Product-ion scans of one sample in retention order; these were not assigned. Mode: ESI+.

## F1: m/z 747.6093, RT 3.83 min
133.085 | 0.437
184.070 | 0.447
285.181 | 0.447
341.102 | 0.495
435.240 | 0.505
533.650 | 0.534
605.201 | 0.427
611.212 | 0.505
659.727 | 0.495
683.227 | 0.476
700.118 | 0.612
711.956 | 0.456
743.722 | 0.495
744.960 | 1.000

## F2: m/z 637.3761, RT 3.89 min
149.059 | 0.692
169.103 | 0.661
188.102 | 1.000
268.928 | 0.631
285.047 | 0.677
286.069 | 0.600
297.103 | 0.708
323.172 | 0.661
331.181 | 0.846
333.167 | 0.816
440.140 | 0.708
629.858 | 0.615
633.128 | 0.661
635.204 | 0.877

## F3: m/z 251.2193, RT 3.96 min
115.054 | 0.641
118.865 | 0.528
155.886 | 0.315
171.049 | 0.371
189.043 | 0.337
211.126 | 0.595
232.076 | 0.438
233.077 | 0.427
233.159 | 0.517
243.107 | 0.427
249.107 | 0.326
249.145 | 1.000

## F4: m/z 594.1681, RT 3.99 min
134.087 | 0.458
175.096 | 0.508
177.114 | 1.000
219.042 | 0.441
221.132 | 0.424
225.076 | 0.458
231.019 | 0.542
231.134 | 0.432
279.873 | 0.500
309.182 | 0.466
312.091 | 0.441
367.868 | 0.491
453.103 | 0.508
592.312 | 0.534

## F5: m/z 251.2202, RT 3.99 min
148.084 | 0.631
155.819 | 0.826
185.089 | 1.000
193.078 | 0.848
193.991 | 0.565
197.130 | 0.500
207.060 | 0.674
217.147 | 0.870
229.989 | 0.739
235.196 | 0.739
239.171 | 0.109
249.152 | 0.674

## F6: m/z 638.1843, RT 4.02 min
133.089 | 0.553
221.138 | 0.951
265.137 | 0.488
305.872 | 0.553
309.192 | 0.537
311.135 | 0.699
441.288 | 0.521
473.284 | 0.464
616.032 | 0.504
618.039 | 0.537
635.362 | 0.642
635.654 | 0.496
636.010 | 0.528
636.369 | 1.000

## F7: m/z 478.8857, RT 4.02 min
118.029 | 0.550
124.084 | 0.908
164.011 | 0.642
193.111 | 0.560
199.118 | 0.605
221.129 | 1.000
229.802 | 0.542
232.124 | 0.862
251.167 | 0.743
279.810 | 0.560
303.680 | 0.542
375.220 | 0.560
393.443 | 0.587
472.774 | 0.532

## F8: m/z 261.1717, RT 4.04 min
76.929 | 0.724
105.070 | 0.569
107.941 | 0.138
113.947 | 0.741
177.956 | 0.811
189.093 | 0.552
198.964 | 0.673
205.115 | 0.224
206.783 | 1.000
207.138 | 0.759
243.169 | 0.724

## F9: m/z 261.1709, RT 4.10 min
87.005 | 0.809
121.987 | 0.571
162.978 | 0.095
164.983 | 0.698
227.159 | 0.444
235.093 | 0.571
253.247 | 1.000
259.110 | 0.793

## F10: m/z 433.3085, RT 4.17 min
101.019 | 0.485
111.047 | 0.583
155.070 | 1.000
191.852 | 0.495
195.138 | 0.515
273.733 | 0.485
385.051 | 0.650
389.174 | 0.825
394.996 | 0.466
401.216 | 0.660
413.210 | 0.573
431.161 | 0.485
431.235 | 0.738
431.301 | 0.660

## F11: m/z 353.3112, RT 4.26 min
149.947 | 0.193
197.057 | 0.579
223.134 | 0.737
261.058 | 0.491
287.198 | 0.246
296.083 | 1.000
311.954 | 0.772
320.723 | 0.439
321.012 | 0.158
323.208 | 0.456
324.106 | 0.369
335.219 | 0.474
348.083 | 0.333
351.211 | 0.614

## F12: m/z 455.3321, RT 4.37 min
102.065 | 0.806
124.084 | 0.716
168.108 | 0.761
190.117 | 0.761
213.085 | 0.612
265.918 | 0.746
321.140 | 0.582
333.062 | 0.612
363.170 | 0.612
364.977 | 0.597
415.166 | 0.686
419.197 | 0.686
447.109 | 1.000
453.271 | 0.866

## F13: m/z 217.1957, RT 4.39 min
76.061 | 0.881
130.154 | 0.762
135.075 | 0.695
153.089 | 0.797
169.064 | 0.712
171.104 | 0.797
171.163 | 0.830
177.086 | 0.644
178.046 | 0.881
178.086 | 0.746
185.106 | 1.000
199.136 | 0.797
206.114 | 0.983
207.084 | 0.644

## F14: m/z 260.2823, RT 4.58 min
106.090 | 0.694
107.087 | 0.458
145.053 | 0.639
163.153 | 0.542
187.934 | 0.653
197.155 | 0.764
214.114 | 1.000
251.092 | 0.736
257.077 | 0.750

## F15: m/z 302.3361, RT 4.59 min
76.955 | 0.280
137.130 | 0.255
150.928 | 0.293
157.126 | 0.382
213.065 | 0.268
222.994 | 0.331
231.035 | 0.306
246.223 | 0.395
263.074 | 0.268
266.246 | 1.000
267.235 | 0.287
267.264 | 0.325
269.993 | 0.312
284.181 | 0.280

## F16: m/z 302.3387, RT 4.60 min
137.137 | 0.253
151.150 | 0.296
171.101 | 0.296
189.158 | 0.218
200.032 | 0.331
221.230 | 0.282
236.228 | 0.289
255.259 | 0.268
264.230 | 0.275
266.247 | 1.000
267.192 | 0.197
267.251 | 0.225
268.231 | 0.324
284.254 | 0.465

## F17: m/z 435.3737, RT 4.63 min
193.125 | 0.434
207.109 | 0.698
223.090 | 0.527
257.144 | 0.566
262.052 | 0.540
264.923 | 0.487
273.052 | 0.527
325.143 | 0.527
352.705 | 0.566
387.138 | 0.487
398.218 | 0.434
415.174 | 0.829
433.219 | 0.921
433.256 | 1.000

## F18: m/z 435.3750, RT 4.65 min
274.296 | 0.327
275.920 | 0.490
304.156 | 0.336
322.222 | 0.384
334.207 | 0.356
336.178 | 0.433
338.282 | 0.346
388.706 | 0.394
399.076 | 0.413
411.396 | 0.375
415.118 | 0.481
417.260 | 0.442
431.736 | 0.557
433.235 | 1.000

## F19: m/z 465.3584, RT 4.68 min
124.082 | 0.700
138.965 | 0.700
149.069 | 0.700
209.784 | 0.900
221.133 | 0.733
307.183 | 0.667
309.191 | 0.667
329.257 | 0.733
355.131 | 1.000
377.135 | 0.617
398.230 | 0.650
413.242 | 0.617
445.874 | 0.650
463.257 | 0.767

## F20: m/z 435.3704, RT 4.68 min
205.255 | 0.521
209.148 | 0.462
231.020 | 0.428
240.240 | 0.344
293.191 | 0.479
305.149 | 0.487
307.270 | 0.378
353.229 | 0.370
395.222 | 0.361
398.127 | 0.378
399.168 | 0.437
401.233 | 0.496
432.223 | 0.412
433.251 | 1.000

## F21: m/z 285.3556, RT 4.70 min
101.899 | 0.250
155.110 | 0.319
164.999 | 0.278
183.173 | 0.160
212.142 | 0.125
229.266 | 0.222
230.999 | 0.326
237.148 | 0.319
240.178 | 0.222
240.230 | 1.000
241.237 | 0.222
257.732 | 0.250
263.074 | 0.229
283.698 | 0.090

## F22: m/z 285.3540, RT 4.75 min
125.103 | 0.520
131.002 | 0.507
151.011 | 0.589
170.015 | 0.548
188.136 | 0.205
189.043 | 0.712
225.106 | 0.493
228.134 | 0.712
240.231 | 1.000
244.064 | 0.821
247.242 | 0.438
248.865 | 0.205
256.777 | 0.425
283.163 | 0.740

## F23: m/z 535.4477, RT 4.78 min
127.078 | 0.560
133.086 | 0.890
193.856 | 0.587
221.138 | 0.468
279.834 | 0.578
300.182 | 0.477
306.165 | 0.468
320.189 | 0.477
323.838 | 0.514
407.210 | 0.496
422.795 | 0.468
502.036 | 0.569
520.976 | 0.523
533.301 | 1.000

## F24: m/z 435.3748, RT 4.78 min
169.126 | 0.540
228.125 | 0.553
243.831 | 0.540
247.073 | 0.605
264.953 | 0.632
336.203 | 0.724
337.196 | 0.658
351.149 | 0.698
356.971 | 0.698
389.208 | 0.526
393.306 | 0.790
417.266 | 0.540
433.188 | 0.605
433.262 | 1.000

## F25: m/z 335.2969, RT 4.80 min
108.940 | 0.340
187.147 | 0.893
205.121 | 0.808
245.032 | 1.000
253.200 | 0.191
277.009 | 0.915
277.048 | 0.702
277.141 | 0.425
295.991 | 0.787
316.274 | 0.276
326.867 | 0.638

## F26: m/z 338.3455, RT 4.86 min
130.995 | 0.818
133.108 | 0.873
145.104 | 0.691
151.892 | 1.000
200.976 | 0.473
214.228 | 0.600
219.007 | 0.673
225.850 | 0.745
237.886 | 0.673
245.112 | 0.763
252.093 | 0.582
273.881 | 0.727
294.241 | 0.600
330.738 | 0.564

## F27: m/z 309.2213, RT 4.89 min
97.941 | 0.796
144.056 | 0.746
149.098 | 0.729
153.057 | 0.848
157.058 | 0.831
162.066 | 0.949
178.077 | 0.898
183.075 | 0.780
206.106 | 0.780
218.081 | 0.848
255.093 | 0.898
255.122 | 1.000
267.104 | 0.729
275.203 | 1.000

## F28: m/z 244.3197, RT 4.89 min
93.107 | 0.816
120.041 | 0.754
132.867 | 0.708
158.125 | 0.662
183.970 | 1.000
202.182 | 0.754
205.127 | 0.677
208.058 | 0.877
218.839 | 0.877
221.070 | 0.554
225.040 | 0.569
225.187 | 0.708
226.080 | 0.631
242.249 | 0.554

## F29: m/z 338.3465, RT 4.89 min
108.086 | 0.745
169.947 | 0.787
185.116 | 0.893
199.068 | 0.851
221.121 | 0.808
249.016 | 0.766
259.177 | 0.787
270.975 | 0.787
277.138 | 1.000
286.187 | 0.893
290.973 | 0.936
293.149 | 0.978
321.169 | 0.808
332.227 | 0.830

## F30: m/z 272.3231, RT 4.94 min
134.946 | 0.219
158.929 | 0.157
158.957 | 0.141
175.149 | 0.180
194.996 | 0.197
207.135 | 0.214
213.105 | 0.202
217.993 | 0.303
219.213 | 0.180
237.215 | 0.242
241.095 | 0.214
248.119 | 0.247
254.246 | 1.000
255.253 | 0.219

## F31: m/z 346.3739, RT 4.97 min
123.084 | 1.000
206.197 | 0.517
210.006 | 0.600
221.106 | 0.767
227.206 | 0.767
228.204 | 0.934
249.019 | 0.934
268.071 | 0.650
293.197 | 0.700
307.252 | 0.600
309.205 | 0.667
311.206 | 0.817
321.704 | 0.800
329.228 | 0.567

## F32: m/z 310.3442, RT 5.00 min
113.090 | 0.613
125.094 | 0.629
133.103 | 0.145
193.084 | 0.403
193.122 | 0.581
218.957 | 0.500
237.109 | 0.548
252.225 | 0.597
272.267 | 0.710
275.197 | 0.742
289.076 | 0.984
291.218 | 0.629
292.190 | 0.597
304.882 | 1.000

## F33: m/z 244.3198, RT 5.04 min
119.047 | 0.317
127.071 | 1.000
151.011 | 0.583
162.940 | 0.683
191.139 | 0.633
204.125 | 0.233
220.789 | 0.616
223.973 | 0.783
227.162 | 0.683
242.280 | 0.533

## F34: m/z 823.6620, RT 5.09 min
145.104 | 0.500
201.199 | 0.526
247.060 | 0.526
357.885 | 0.526
388.173 | 0.526
496.749 | 0.540
500.953 | 0.579
545.338 | 0.776
673.970 | 0.566
679.358 | 0.526
680.364 | 0.513
786.326 | 0.540
812.213 | 1.000
819.476 | 0.513

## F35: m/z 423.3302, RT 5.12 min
133.101 | 0.505
171.136 | 1.000
211.175 | 0.495
245.976 | 0.660
277.105 | 0.453
279.165 | 0.577
287.090 | 0.526
295.012 | 0.453
301.200 | 0.474
357.053 | 0.588
375.220 | 0.453
383.674 | 0.701
393.309 | 0.495
421.250 | 0.453

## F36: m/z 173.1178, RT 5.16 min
117.107 | 0.621
130.006 | 0.517
132.008 | 0.845
146.098 | 1.000
147.095 | 0.690
156.961 | 0.741
157.985 | 0.552

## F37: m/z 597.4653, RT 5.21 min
177.108 | 1.000
279.887 | 0.895
323.008 | 0.772
387.228 | 0.859
395.214 | 0.877
466.883 | 0.772
515.576 | 1.000
539.199 | 0.912
542.090 | 0.859
560.355 | 0.754
562.472 | 0.719
581.238 | 0.754
582.370 | 0.754
595.334 | 0.807

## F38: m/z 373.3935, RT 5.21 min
142.026 | 0.248
146.033 | 0.197
211.919 | 0.197
241.070 | 0.205
253.212 | 0.214
254.247 | 1.000
295.060 | 0.244
307.095 | 0.235
320.128 | 0.252
320.680 | 0.231
325.207 | 0.192
330.149 | 0.218
332.960 | 0.244
357.226 | 0.188

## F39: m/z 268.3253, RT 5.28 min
152.030 | 0.690
153.027 | 0.927
163.911 | 0.873
184.167 | 0.854
184.916 | 0.800
205.138 | 0.963
209.058 | 0.981
209.147 | 0.690
227.078 | 0.600
227.167 | 0.854
236.094 | 0.909
245.094 | 1.000
254.820 | 0.618
266.139 | 0.545

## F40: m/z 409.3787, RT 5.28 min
193.078 | 0.613
215.175 | 0.500
235.007 | 0.565
267.156 | 0.597
274.115 | 0.758
285.077 | 0.678
318.979 | 0.710
321.133 | 0.629
321.208 | 0.532
321.954 | 0.597
329.224 | 0.678
331.191 | 0.920
337.021 | 1.000
342.964 | 0.581

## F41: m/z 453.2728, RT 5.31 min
130.161 | 0.459
135.004 | 0.594
155.995 | 0.446
257.205 | 0.446
262.971 | 0.500
279.159 | 0.541
282.209 | 0.500
319.189 | 0.487
327.155 | 0.662
335.175 | 0.432
369.090 | 0.527
384.949 | 0.473
451.277 | 1.000
451.294 | 0.703

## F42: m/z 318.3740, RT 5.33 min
130.997 | 0.413
162.899 | 0.413
189.923 | 0.588
221.944 | 0.588
245.141 | 0.600
246.011 | 0.400
257.023 | 0.575
259.132 | 0.400
280.277 | 0.413
282.275 | 1.000
283.284 | 0.513
284.282 | 0.450
300.287 | 0.525
316.318 | 0.900

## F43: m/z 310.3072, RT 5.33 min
104.983 | 0.682
141.032 | 0.540
142.936 | 0.460
149.098 | 0.698
153.099 | 0.524
189.925 | 0.698
211.135 | 0.714
240.129 | 0.381
268.260 | 1.000
273.180 | 0.778
275.071 | 0.444
277.214 | 0.556
282.741 | 0.508
295.231 | 0.508

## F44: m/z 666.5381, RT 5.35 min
119.084 | 0.689
199.169 | 0.820
357.147 | 0.754
377.231 | 0.721
500.806 | 0.820
505.001 | 0.705
559.353 | 0.901
578.005 | 0.869
607.524 | 1.000
644.913 | 0.738
663.304 | 0.770
663.376 | 0.770
663.889 | 0.738
664.403 | 0.754

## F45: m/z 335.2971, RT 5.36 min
169.036 | 0.754
202.899 | 0.792
225.017 | 0.396
233.072 | 0.717
244.857 | 0.717
271.273 | 0.773
275.210 | 1.000
280.957 | 0.830
288.974 | 0.830
299.166 | 0.566
319.204 | 0.717
327.785 | 0.887
328.283 | 0.679
333.236 | 0.792

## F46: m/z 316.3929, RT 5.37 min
106.045 | 0.613
159.075 | 0.629
159.874 | 0.677
166.128 | 0.629
175.206 | 0.951
181.124 | 0.645
240.003 | 0.709
247.248 | 0.742
269.261 | 0.839
270.265 | 0.726
282.272 | 0.645
310.743 | 0.661
314.161 | 1.000
314.216 | 0.854

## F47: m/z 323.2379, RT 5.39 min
115.053 | 0.402
119.099 | 0.242
121.061 | 0.289
127.033 | 0.258
151.053 | 0.273
163.148 | 0.273
177.163 | 0.278
202.089 | 0.283
224.116 | 0.247
230.128 | 0.495
260.168 | 0.263
283.075 | 0.268
285.279 | 0.407
321.202 | 1.000

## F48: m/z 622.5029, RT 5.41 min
180.102 | 0.884
211.106 | 0.961
253.140 | 0.923
282.182 | 0.904
343.178 | 0.943
377.212 | 0.846
404.088 | 0.923
436.291 | 0.865
531.914 | 0.961
533.219 | 0.884
569.944 | 0.904
580.241 | 0.904
599.361 | 1.000
611.350 | 0.943

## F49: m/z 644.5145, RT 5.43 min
135.041 | 0.625
145.109 | 0.819
173.098 | 0.750
199.165 | 0.597
200.170 | 0.611
250.894 | 0.750
266.185 | 0.667
384.056 | 0.611
514.890 | 0.597
579.369 | 0.722
620.327 | 0.625
641.397 | 0.778
641.442 | 0.597
642.385 | 1.000

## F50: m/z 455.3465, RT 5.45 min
118.975 | 0.643
139.108 | 0.750
185.865 | 0.732
231.940 | 0.607
236.086 | 0.928
246.939 | 0.750
321.023 | 0.696
342.243 | 0.607
364.963 | 0.643
389.727 | 0.696
399.267 | 0.678
417.708 | 0.607
420.217 | 0.875
447.202 | 1.000

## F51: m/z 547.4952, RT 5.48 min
195.033 | 0.511
200.176 | 0.447
231.111 | 0.457
363.231 | 0.426
387.221 | 0.489
406.287 | 0.532
417.225 | 0.532
438.135 | 0.436
444.111 | 0.607
526.523 | 0.511
536.307 | 0.617
538.498 | 0.415
545.336 | 1.000
545.632 | 0.628

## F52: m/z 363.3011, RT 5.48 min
133.110 | 0.548
169.821 | 1.000
195.119 | 0.548
205.093 | 0.581
261.039 | 0.629
281.094 | 0.581
306.009 | 0.726
322.762 | 0.887
323.234 | 0.758
335.194 | 0.468
343.134 | 0.613
346.226 | 0.758
360.298 | 0.807
361.315 | 0.613

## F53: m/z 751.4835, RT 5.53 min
320.178 | 0.129
337.098 | 0.205
353.141 | 0.108
357.264 | 0.120
433.665 | 0.134
437.191 | 1.000
437.237 | 0.120
438.193 | 0.308
439.198 | 0.174
554.427 | 0.122
578.966 | 0.113
654.112 | 0.127
715.731 | 0.125
729.042 | 0.127

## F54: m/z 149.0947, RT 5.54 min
104.047 | 0.374
105.031 | 0.828
107.074 | 0.384
114.098 | 0.353
123.961 | 0.364
129.116 | 0.475
130.008 | 1.000
131.059 | 0.353
132.079 | 0.444
133.956 | 0.465
141.138 | 0.394
142.118 | 0.404
146.979 | 0.465
147.095 | 0.394

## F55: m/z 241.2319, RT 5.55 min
169.875 | 0.667
171.033 | 0.860
192.992 | 0.421
195.049 | 0.842
200.114 | 0.579
202.797 | 0.316
223.066 | 1.000

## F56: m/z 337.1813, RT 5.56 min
149.112 | 0.479
151.089 | 0.690
173.931 | 0.662
195.013 | 0.535
206.969 | 0.521
224.116 | 0.648
233.008 | 1.000
248.953 | 0.563
252.747 | 0.521
272.917 | 0.549
277.164 | 0.690
277.996 | 0.606
290.274 | 0.690
329.148 | 0.479

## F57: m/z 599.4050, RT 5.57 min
139.070 | 0.458
142.939 | 1.000
192.874 | 0.489
209.041 | 0.427
311.125 | 0.958
312.121 | 0.583
321.147 | 0.562
337.098 | 0.458
345.186 | 0.448
456.826 | 0.531
467.317 | 0.479
500.241 | 0.594
534.989 | 0.458
597.302 | 0.698

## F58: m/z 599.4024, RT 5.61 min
97.100 | 0.269
111.079 | 0.328
183.170 | 0.328
209.216 | 0.284
227.120 | 0.276
280.144 | 0.433
311.126 | 1.000
423.191 | 0.276
509.154 | 0.291
573.650 | 0.306
579.348 | 0.321
580.351 | 0.291
587.336 | 0.313
597.331 | 0.299

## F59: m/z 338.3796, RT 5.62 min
110.972 | 0.912
114.988 | 0.630
127.934 | 0.978
159.059 | 0.630
200.855 | 0.739
215.199 | 0.522
236.961 | 0.435
285.057 | 0.500
292.159 | 0.717
299.173 | 0.783
303.227 | 0.652
305.111 | 0.826
309.124 | 0.934
317.163 | 1.000

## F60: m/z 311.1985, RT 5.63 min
102.007 | 0.647
107.964 | 0.804
129.091 | 0.765
135.048 | 0.765
142.937 | 0.804
144.938 | 0.666
163.151 | 0.960
167.111 | 0.686
207.032 | 0.941
231.240 | 0.647
253.178 | 0.647
272.264 | 0.941
304.760 | 1.000
306.722 | 0.980

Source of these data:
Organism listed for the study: Homo sapiens
Acquired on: maXis
Data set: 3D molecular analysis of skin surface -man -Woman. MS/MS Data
